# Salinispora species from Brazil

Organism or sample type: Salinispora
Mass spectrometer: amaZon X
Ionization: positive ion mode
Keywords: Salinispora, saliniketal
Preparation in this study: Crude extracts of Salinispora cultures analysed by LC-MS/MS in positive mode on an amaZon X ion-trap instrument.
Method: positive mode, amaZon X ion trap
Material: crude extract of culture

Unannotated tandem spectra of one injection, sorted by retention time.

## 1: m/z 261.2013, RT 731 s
strong (>30%): 233.049
medium (5-30%): 216.049

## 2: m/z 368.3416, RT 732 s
strong (>30%): 214.025 215.061 350.092
medium (5-30%): 216.073 226.076 312.086 322.142 351.035
weak (<5%): 214.227 294.100 295.023

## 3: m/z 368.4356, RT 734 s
strong (>30%): 214.043 215.028 350.087
medium (5-30%): 216.034 226.054 312.103
weak (<5%): 227.992 282.024 313.117 322.079 323.179 327.055 351.000

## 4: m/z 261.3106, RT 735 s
strong (>30%): 225.054 233.126 242.957

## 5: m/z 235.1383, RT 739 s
strong (>30%): 216.116

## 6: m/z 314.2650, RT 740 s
strong (>30%): 213.117 215.025 296.177
medium (5-30%): 200.148 207.023 208.054 212.148 230.067 238.992 284.964 285.174 286.146 295.148 306.054
weak (<5%): 220.993 279.119 297.210 299.179

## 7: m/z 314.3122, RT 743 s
strong (>30%): 230.095 296.204
medium (5-30%): 212.066 215.047 253.055 285.992 296.342 297.209
weak (<5%): 201.209 217.147 242.148

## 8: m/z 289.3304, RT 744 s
strong (>30%): 261.115 271.023

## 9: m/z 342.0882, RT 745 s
strong (>30%): 231.025 270.140 286.067
medium (5-30%): 226.054 230.021 261.928 287.021 299.055 323.132 325.054
weak (<5%): 305.116

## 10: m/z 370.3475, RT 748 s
strong (>30%): 216.050 217.046
medium (5-30%): 203.058 218.055 314.111 324.137 352.153 353.194
weak (<5%): 201.994 228.091 267.837 282.117 300.086

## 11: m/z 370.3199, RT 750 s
strong (>30%): 216.042 217.081
medium (5-30%): 202.026 203.036 204.032 218.087 300.107 314.108 324.149 352.090
weak (<5%): 200.052 282.211 301.154 325.116

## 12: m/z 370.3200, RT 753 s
strong (>30%): 216.048 217.073
medium (5-30%): 201.985 202.997 214.059 218.066 314.100 352.081
weak (<5%): 253.055 300.208 308.091 315.136 324.061 352.274 353.099

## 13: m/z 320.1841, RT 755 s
strong (>30%): 274.050 292.053
medium (5-30%): 230.195 274.210 274.994 302.044
weak (<5%): 256.138 275.169 292.274 293.079 303.209

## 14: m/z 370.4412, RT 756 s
strong (>30%): 216.068 217.076
medium (5-30%): 202.988 218.060 314.090 352.166
weak (<5%): 202.055 228.182 353.057

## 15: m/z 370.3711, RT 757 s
strong (>30%): 216.054 217.085
medium (5-30%): 218.113 314.082 324.064 352.105
weak (<5%): 202.051 228.070

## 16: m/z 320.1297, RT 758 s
strong (>30%): 274.092 292.138
medium (5-30%): 207.086 256.012 302.082 310.179
weak (<5%): 200.140 218.055 228.023 230.085 275.023 283.209 284.088

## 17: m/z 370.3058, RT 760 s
strong (>30%): 216.060 217.079
medium (5-30%): 218.052 314.075 315.067 324.090 352.139
weak (<5%): 203.030 228.141 314.272 353.268

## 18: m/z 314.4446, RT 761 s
strong (>30%): 212.087 296.220
medium (5-30%): 230.064 297.180

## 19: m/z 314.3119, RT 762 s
strong (>30%): 212.036 230.054 296.197
medium (5-30%): 201.085 255.055

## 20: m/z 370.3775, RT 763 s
strong (>30%): 216.047 217.058
medium (5-30%): 218.055 314.106 324.072 352.109
weak (<5%): 203.096 204.011 228.121 296.127 325.134

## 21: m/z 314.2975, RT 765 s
strong (>30%): 212.008 230.082 296.189
medium (5-30%): 297.180
weak (<5%): 213.210 230.220

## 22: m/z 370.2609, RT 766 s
strong (>30%): 216.019 217.049
medium (5-30%): 218.080 314.121 352.122
weak (<5%): 202.100 223.117 228.117 292.085 316.055 330.650

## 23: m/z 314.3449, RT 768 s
strong (>30%): 212.057 230.118 296.174
medium (5-30%): 295.836 297.197

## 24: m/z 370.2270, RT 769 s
strong (>30%): 216.056 217.091
medium (5-30%): 201.997 218.079 296.060 314.099 352.120
weak (<5%): 255.117 268.130 281.227 282.080 324.026 334.180

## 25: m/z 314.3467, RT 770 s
strong (>30%): 212.045
medium (5-30%): 296.176

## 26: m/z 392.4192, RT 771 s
strong (>30%): 274.058 374.101
medium (5-30%): 256.098 292.066 356.069 357.083 375.106
weak (<5%): 200.053 219.948 228.013 275.075 292.310 293.061 338.059

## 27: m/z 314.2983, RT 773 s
strong (>30%): 212.072 296.094
medium (5-30%): 230.064 297.123

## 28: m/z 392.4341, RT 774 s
strong (>30%): 274.037 356.065 374.086
medium (5-30%): 256.010 275.048 292.104 357.130 375.088
weak (<5%): 211.086 219.996 338.054

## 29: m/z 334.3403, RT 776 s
strong (>30%): 274.055 292.109 316.090
medium (5-30%): 256.072 275.088 293.129 298.084 317.108
weak (<5%): 253.992

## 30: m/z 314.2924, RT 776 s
strong (>30%): 212.084 296.140
medium (5-30%): 213.139 230.133 231.179 297.162
weak (<5%): 250.210

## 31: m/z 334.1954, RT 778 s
strong (>30%): 274.063 292.090 316.101
medium (5-30%): 256.030 275.106 298.059 317.052
weak (<5%): 228.137

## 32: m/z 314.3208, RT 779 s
strong (>30%): 296.135
medium (5-30%): 212.087 230.025 284.993 297.168
weak (<5%): 213.054

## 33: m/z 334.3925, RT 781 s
strong (>30%): 274.079 292.060 316.087
medium (5-30%): 256.089 275.053 298.096 317.097
weak (<5%): 254.012 293.135

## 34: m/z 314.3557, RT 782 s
strong (>30%): 296.146
medium (5-30%): 212.070 230.052 297.173
weak (<5%): 213.211 290.992

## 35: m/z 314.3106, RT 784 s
strong (>30%): 296.187
medium (5-30%): 212.050 230.105 297.087
weak (<5%): 295.116

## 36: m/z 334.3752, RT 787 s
strong (>30%): 274.065 292.111 316.092
medium (5-30%): 256.072 257.060 275.070 298.056 317.126
weak (<5%): 289.055 293.148

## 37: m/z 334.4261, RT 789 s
strong (>30%): 274.060 292.076 316.069
medium (5-30%): 256.100 275.194 298.081
weak (<5%): 289.086 290.210 293.159 317.180

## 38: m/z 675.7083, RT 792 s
strong (>30%): 657.276 658.233
medium (5-30%): 366.081 384.118 621.253 639.218 640.252
weak (<5%): 230.022 385.074 503.203 504.169 622.221

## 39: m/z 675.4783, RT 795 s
strong (>30%): 657.239
medium (5-30%): 366.099 384.107 621.170 639.244 640.222 658.241
weak (<5%): 310.060 367.129 485.178 503.256

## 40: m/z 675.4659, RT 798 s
strong (>30%): 657.242
medium (5-30%): 366.140 384.154 621.253 622.319 639.267 640.266 657.419 658.254
weak (<5%): 231.041 342.114 367.135 385.174 486.192 503.243 504.223

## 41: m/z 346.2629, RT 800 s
strong (>30%): 272.032 328.065
medium (5-30%): 227.977 228.164 244.128 246.068 254.009 271.117 299.985 310.008 318.054 329.145
weak (<5%): 201.054 203.866 255.023 256.086 272.969

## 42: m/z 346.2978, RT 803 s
strong (>30%): 272.030 328.049
medium (5-30%): 227.996 254.031 256.069 256.953 272.945 310.082 327.242 329.051
weak (<5%): 243.992 255.004

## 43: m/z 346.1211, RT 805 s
strong (>30%): 271.987 328.081
medium (5-30%): 253.837 254.030 272.185 310.009 318.092 328.960 337.083
weak (<5%): 204.117 226.116 228.134 256.054 273.178 284.025 300.023 300.195

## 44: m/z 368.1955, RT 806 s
strong (>30%): 214.983
medium (5-30%): 201.899 213.914 215.920 267.117 279.117 351.023
weak (<5%): 216.130 350.147

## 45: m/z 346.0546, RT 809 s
strong (>30%): 272.020 328.102
medium (5-30%): 203.960 228.992 253.054 256.054 310.067 327.252
weak (<5%): 227.990 246.117 247.023 261.117 300.116 318.116 328.929

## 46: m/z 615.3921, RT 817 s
strong (>30%): 461.134
medium (5-30%): 462.159 597.138
weak (<5%): 307.045 308.054

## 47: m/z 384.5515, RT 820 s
strong (>30%): 202.057 216.054 217.071 230.082 231.084 366.124
medium (5-30%): 203.019 218.058 228.101 232.046 314.092 315.101 338.213 366.292 367.032
weak (<5%): 232.994 310.002 375.211

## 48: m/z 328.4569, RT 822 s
strong (>30%): 212.076 230.104 310.195
medium (5-30%): 209.054 212.249 243.086 257.054 282.305 296.086 301.055 311.093
weak (<5%): 283.147

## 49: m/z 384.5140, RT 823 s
strong (>30%): 216.067 217.068 231.080 314.133 366.148
medium (5-30%): 202.000 218.056 228.103 230.082 232.087 328.138 338.141 367.153
weak (<5%): 203.056 296.078 310.107 322.228 376.086

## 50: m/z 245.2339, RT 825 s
strong (>30%): 217.112
medium (5-30%): 228.086
weak (<5%): 217.357

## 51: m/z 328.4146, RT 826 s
strong (>30%): 212.087 230.075 310.117
medium (5-30%): 202.984 212.235 213.053 216.078 243.095 285.016 292.055 310.307 311.203
weak (<5%): 231.113 240.804 265.021

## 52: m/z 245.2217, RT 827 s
strong (>30%): 217.052
medium (5-30%): 217.298

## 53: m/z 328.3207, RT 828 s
strong (>30%): 212.035 230.070 310.130
medium (5-30%): 213.147 282.061 285.241 300.992 307.679 310.366 311.148
weak (<5%): 229.086 283.210

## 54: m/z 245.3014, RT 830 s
strong (>30%): 217.178
medium (5-30%): 200.051

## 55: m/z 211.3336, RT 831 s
strong (>30%): 211.178

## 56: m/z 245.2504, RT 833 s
strong (>30%): 217.097

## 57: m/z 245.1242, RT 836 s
strong (>30%): 201.055 217.091

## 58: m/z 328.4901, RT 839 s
strong (>30%): 212.123 230.035 310.229
medium (5-30%): 213.085 217.165 230.161 282.148 310.007
weak (<5%): 253.898

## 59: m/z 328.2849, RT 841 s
strong (>30%): 212.187 230.015 310.178
medium (5-30%): 213.148 216.974 218.960 272.023 311.086 318.023

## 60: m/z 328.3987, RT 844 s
strong (>30%): 212.006 230.079
medium (5-30%): 213.023 310.247
